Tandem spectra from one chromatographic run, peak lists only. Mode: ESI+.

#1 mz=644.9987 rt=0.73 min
strong (>30%): 643.2397 638.0217 622.0345 621.2421 535.5110 527.0497 467.9025 462.9654 364.1604 259.0427 257.0165 228.9725 192.9291 164.0699

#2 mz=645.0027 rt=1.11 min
strong (>30%): 630.8751 530.1527 518.2518 508.7850 495.5273 471.6736 469.0266 447.8115 398.9044 391.8922 378.2516 335.1479 333.1562 299.1970

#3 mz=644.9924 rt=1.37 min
strong (>30%): 643.1785 575.0726 569.9118 565.9154 555.7769 544.5161 524.8147 501.1324 383.4006 337.8345 238.1517 194.9980 169.0942 115.0371

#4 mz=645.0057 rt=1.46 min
strong (>30%): 645.0084 643.3394 582.0489 579.8854 512.5300 511.1906 496.2777 413.8118 325.1504 323.0338 288.0539 280.0778 246.9291 115.0353

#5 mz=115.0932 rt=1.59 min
strong (>30%): 115.0927 90.9467
medium (5-30%): 92.9481

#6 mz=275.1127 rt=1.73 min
strong (>30%): 275.1107
medium (5-30%): 259.1251 258.1881 250.8466 249.9652 231.0846 198.9578 181.0551 129.1016 126.0417

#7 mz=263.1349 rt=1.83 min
strong (>30%): 263.1369 261.1270 241.9991 234.0715 131.0631
medium (5-30%): 161.0465

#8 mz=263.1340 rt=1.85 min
strong (>30%): 263.1367 261.1310
medium (5-30%): 225.9730 222.9449 201.0999 183.0998 109.0295

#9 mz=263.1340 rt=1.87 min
strong (>30%): 263.1346 261.1281
medium (5-30%): 261.1866 183.0794 176.0695 172.9507 107.0468 95.0112

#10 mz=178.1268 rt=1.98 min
strong (>30%): 175.0976 169.0302 149.0100 136.0705 130.9980 125.0235 119.0437

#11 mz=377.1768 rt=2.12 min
strong (>30%): 377.1792
medium (5-30%): 375.2001 375.1057 332.1432 306.0762 287.0866 262.1123 261.0814 230.0596 217.1035 167.0185 144.0179 86.0604

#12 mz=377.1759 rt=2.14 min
strong (>30%): 377.1752
medium (5-30%): 375.1755 307.8869 296.1854 284.9720 233.1224 228.1918 227.2036 208.1274 198.0790 194.0784 175.0221 149.0095 131.0011

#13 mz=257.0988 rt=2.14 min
strong (>30%): 252.9050 239.1552 230.1201 221.1458 219.1109 214.9291 199.0127 191.0008 187.0296 183.1073 152.9959 115.0766 112.9690 88.0736

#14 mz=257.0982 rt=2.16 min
strong (>30%): 257.0977
medium (5-30%): 255.1317 247.0899 233.8769 217.2357 217.0246 197.0605 195.0285 190.0437 190.0189 180.0658 152.9945 152.1088 133.0842

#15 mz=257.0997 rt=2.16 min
strong (>30%): 257.0974
medium (5-30%): 253.0351 250.9349 246.0708 233.0115 221.0912 217.0358 214.9460 214.0847 211.0949 208.0378 167.0068 148.9748 135.0758

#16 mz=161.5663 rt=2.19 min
strong (>30%): 148.0592 139.0493 135.0478 126.0430
medium (5-30%): 159.9870 150.1970 127.0921 124.9880 119.0068 116.9664 114.0311 106.0108 100.9897 98.9718

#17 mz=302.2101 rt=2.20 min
strong (>30%): 283.1731 133.0835
medium (5-30%): 284.1788 177.1107 134.0888 89.0603
weak (<5%): 300.1980 285.1750 244.0538 222.1435 195.1270 194.9775 90.0633

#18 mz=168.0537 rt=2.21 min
strong (>30%): 168.0542
medium (5-30%): 149.0166 148.0564 139.9862 139.0531 84.9607
weak (<5%): 162.0279 150.1063 144.9599 130.9989 126.9690 126.0405 116.9656

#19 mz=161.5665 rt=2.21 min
strong (>30%): 145.0235 140.0535 139.0519 135.0343 126.0411 117.0404 100.9926
medium (5-30%): 142.9330

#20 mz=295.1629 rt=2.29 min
strong (>30%): 295.1627 195.1144
medium (5-30%): 279.1608 278.1341 258.1067 249.1093 247.0865 209.1220 194.0414 152.1027 149.1062 126.0903 125.9646 121.0762

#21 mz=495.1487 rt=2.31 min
strong (>30%): 495.1463
medium (5-30%): 470.0939 440.9279 324.1065 319.2029 307.1741 277.1783 276.0702 269.9642 255.0831 182.1135 151.0399 142.9388 95.0486

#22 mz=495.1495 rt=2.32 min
strong (>30%): 495.1501
medium (5-30%): 492.2391 492.1645 461.7907 408.4009 375.2015 287.2545 266.0486 260.0754 257.1274 252.0766 247.0468 241.0800 127.0736

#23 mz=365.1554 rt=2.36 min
strong (>30%): 365.1588 363.1613
medium (5-30%): 305.1504

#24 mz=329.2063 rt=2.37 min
strong (>30%): 327.2012 177.1126 133.0854 89.0596
medium (5-30%): 283.1729 221.1361 134.0888 90.0630
weak (<5%): 329.2039 327.1554 240.1557 239.1518 195.1211 107.0699

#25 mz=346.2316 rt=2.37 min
strong (>30%): 328.2032 327.2002 133.0857 89.0594
medium (5-30%): 344.2297 329.2007 177.1113
weak (<5%): 327.1579 283.1759 240.1505 239.1527 221.1344 134.0874 90.0630

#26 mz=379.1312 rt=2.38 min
strong (>30%): 377.1363
medium (5-30%): 377.0725 321.1153 318.0086 309.8112 245.9428 241.9434 231.0625 207.0504 195.0980 190.0999 177.0428 149.0127 131.0048

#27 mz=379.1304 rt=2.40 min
strong (>30%): 379.1323 377.1394
medium (5-30%): 360.1673 334.1841 319.1347 305.9788 277.0929 250.1074 247.0869 227.1988 205.0165 187.0466 137.0604 119.0049

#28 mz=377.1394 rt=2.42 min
strong (>30%): 377.1418
medium (5-30%): 356.1861 341.2039 330.0720 324.0678 320.0995 319.1332 312.1353 281.9981 215.0504 198.9729 174.0560 161.1259 84.0819

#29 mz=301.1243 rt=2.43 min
strong (>30%): 301.1243
medium (5-30%): 280.0871 199.1106 143.1197 131.0043
weak (<5%): 298.0562 265.2444 236.0146 224.0957 182.0793 173.9940 161.1376 157.0881 84.0826

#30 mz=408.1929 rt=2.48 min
strong (>30%): 408.1883
medium (5-30%): 406.1904 364.1622 363.1617 339.2148 305.1179 280.0907 276.0969 275.1127 273.1651 265.2477 264.0833 165.0687 84.9593

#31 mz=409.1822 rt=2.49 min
strong (>30%): 409.1831 407.1873
weak (<5%): 363.1678

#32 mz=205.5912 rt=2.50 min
strong (>30%): 189.0396 183.0778 163.0292 161.0609 145.0194 139.0521
medium (5-30%): 203.0555 199.0441 192.0800 178.0849 171.9814 155.9734 152.0589 129.9325

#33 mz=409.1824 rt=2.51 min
strong (>30%): 409.1815 407.1883
medium (5-30%): 349.1817
weak (<5%): 350.1885

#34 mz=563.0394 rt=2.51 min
strong (>30%): 293.0122
medium (5-30%): 481.2579 345.0001 294.9984 294.0186 271.0309
weak (<5%): 504.9451 363.0307 357.1636 293.0997 231.9946 231.0514 195.9794 156.0150

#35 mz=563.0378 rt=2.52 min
strong (>30%): 293.0132
medium (5-30%): 481.2658 344.9996 311.0203 295.0091 294.0112 271.0297 156.0097
weak (<5%): 457.2038 316.0578 299.0054 235.9802 108.0384 106.0798

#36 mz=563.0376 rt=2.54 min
strong (>30%): 293.0129
medium (5-30%): 481.2604 311.0279 295.0032 294.0125 292.9630
weak (<5%): 482.2548 346.9954 342.1289 325.9382 271.0334 216.0947 187.1141 156.0124

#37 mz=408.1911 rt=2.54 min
strong (>30%): 408.1901 349.1844
medium (5-30%): 350.1870
weak (<5%): 406.3774 277.0919 273.1304 265.8427

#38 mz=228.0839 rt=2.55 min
strong (>30%): 199.0861 181.0753
medium (5-30%): 228.0859 209.0721 200.0894 182.0773 155.0670 154.0637
weak (<5%): 210.0862 179.0549 127.0533 90.9472

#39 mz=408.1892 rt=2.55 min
strong (>30%): 408.1914 349.1832
medium (5-30%): 364.9975 350.1828 316.1134 269.8821 220.0612 210.0688 203.0830 193.0951 187.0785 151.0833 140.0599 109.1023

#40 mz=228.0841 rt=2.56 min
strong (>30%): 199.0858 181.0761
medium (5-30%): 228.0840 209.0707 200.0891 182.0762 154.0631
weak (<5%): 210.0725 179.0591 155.0632

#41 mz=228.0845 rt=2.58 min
strong (>30%): 228.0830 199.0865 181.0747
medium (5-30%): 209.0620 200.0892 182.0770 155.0610 154.0634
weak (<5%): 226.0254 213.0719 201.0939 200.0553 186.9588 127.0517

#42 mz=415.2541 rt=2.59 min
strong (>30%): 415.2562 177.1110 133.0870 89.0588
medium (5-30%): 398.1301 371.2283 339.0701 327.2132 297.9961 283.1741 232.9783 222.0813 149.0591 87.0470

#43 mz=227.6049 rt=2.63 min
strong (>30%): 207.0545 205.0897 189.0423 183.0779 163.0258 161.0642
medium (5-30%): 225.0646 206.0876 181.9537 181.0338 163.9405 146.1124 139.0536 135.0415

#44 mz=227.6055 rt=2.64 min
strong (>30%): 207.0523 205.0923 196.0852 189.0440 183.0789 163.0272 161.0645 139.0467
medium (5-30%): 184.0827 183.2287 161.0075 152.0560 137.0757 128.9525

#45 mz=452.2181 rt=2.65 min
strong (>30%): 452.2181 393.2078
medium (5-30%): 394.2133

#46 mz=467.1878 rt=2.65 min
strong (>30%): 467.1887 465.1877
medium (5-30%): 421.1612 415.1436 410.1975 409.1767 408.1838 407.1942 406.1101 395.1232 316.1061 227.0850 218.0780 188.0883

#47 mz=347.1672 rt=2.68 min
strong (>30%): 347.1628
medium (5-30%): 345.1505 326.1270 325.0940 321.2112 314.1286 300.1343 299.0947 293.1364 178.0736 163.0829 151.0972 137.0840 105.0738

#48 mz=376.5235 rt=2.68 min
strong (>30%): 356.1193 320.1733 302.1409 295.8675 254.1113 226.9654 222.0794 201.9580 193.0595 189.0864 185.0466 183.9452 182.0994 174.0632

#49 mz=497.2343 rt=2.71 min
strong (>30%): 497.2369 495.2375
weak (<5%): 449.6675 447.9761 417.0675 407.1895 349.1942 348.2303 321.2257 305.1581 262.0897 249.0598 246.0310 175.0939

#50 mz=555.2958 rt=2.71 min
strong (>30%): 555.3015
medium (5-30%): 553.2482 508.0905 467.2126 417.0541 416.1550 342.1340 249.1126 249.0220 230.0330 227.0979 184.7923 163.0847 163.0234

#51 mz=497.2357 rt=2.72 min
strong (>30%): 497.2357 495.2421
weak (<5%): 451.2097 439.2468 416.6761 363.1639 349.1825 331.1793

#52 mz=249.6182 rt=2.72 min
strong (>30%): 227.1051 205.0902 161.0641
medium (5-30%): 234.0732 233.0656 231.0527 229.1026 207.0533 196.0893 183.0756 174.0635 163.0288 145.0053 117.0373

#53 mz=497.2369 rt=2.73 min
strong (>30%): 495.2407
medium (5-30%): 497.2370 437.2343

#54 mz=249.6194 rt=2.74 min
strong (>30%): 227.1040 207.0574 205.0871 183.0743 163.0264
medium (5-30%): 189.0397 182.0433 181.1188 174.0699 163.0621 161.0637 148.0546 145.0155 135.0510

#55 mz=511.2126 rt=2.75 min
strong (>30%): 509.2177
medium (5-30%): 509.3245 509.1458 487.0008 467.1663 451.2194 447.7213 393.2382 375.8850 357.6898 336.1609 251.0827 215.0724 163.0288

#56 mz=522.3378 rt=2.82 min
strong (>30%): 520.3331 503.3056 133.0855 89.0596
medium (5-30%): 505.3065 504.3068 221.1367 177.1115
weak (<5%): 522.3351 309.1880 265.1627 134.0903 131.0712 87.0447

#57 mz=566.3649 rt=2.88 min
strong (>30%): 564.3576 547.3319 133.0853 89.0596
medium (5-30%): 548.3365 221.1370 177.1113
weak (<5%): 566.3622 549.3348 503.3048 309.1904 265.1620 87.0449

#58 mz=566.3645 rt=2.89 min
strong (>30%): 564.3577 547.3307 133.0853 89.0593
medium (5-30%): 566.3636 548.3350 177.1116
weak (<5%): 549.3342 503.3069 265.1639 221.1383 134.0898 131.0697 87.0433

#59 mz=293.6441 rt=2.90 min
strong (>30%): 277.1032 271.1296 251.0802 233.0681 163.0268 145.0176
medium (5-30%): 227.1052 218.0962 207.0557 205.0909 196.0837 189.0391 181.0355 161.0674

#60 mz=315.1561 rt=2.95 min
strong (>30%): 315.1557
medium (5-30%): 293.1464 277.0954 207.0528 166.0925 133.0820 89.0597
weak (<5%): 295.1178 233.0660 225.0626 218.0974 163.0284 161.0645 138.0720

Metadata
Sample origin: Homo sapiens
Instrument: maXis impact HD
Sample: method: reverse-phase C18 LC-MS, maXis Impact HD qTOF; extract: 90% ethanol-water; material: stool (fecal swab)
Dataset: American Gut Phase 1 - Metabolomics
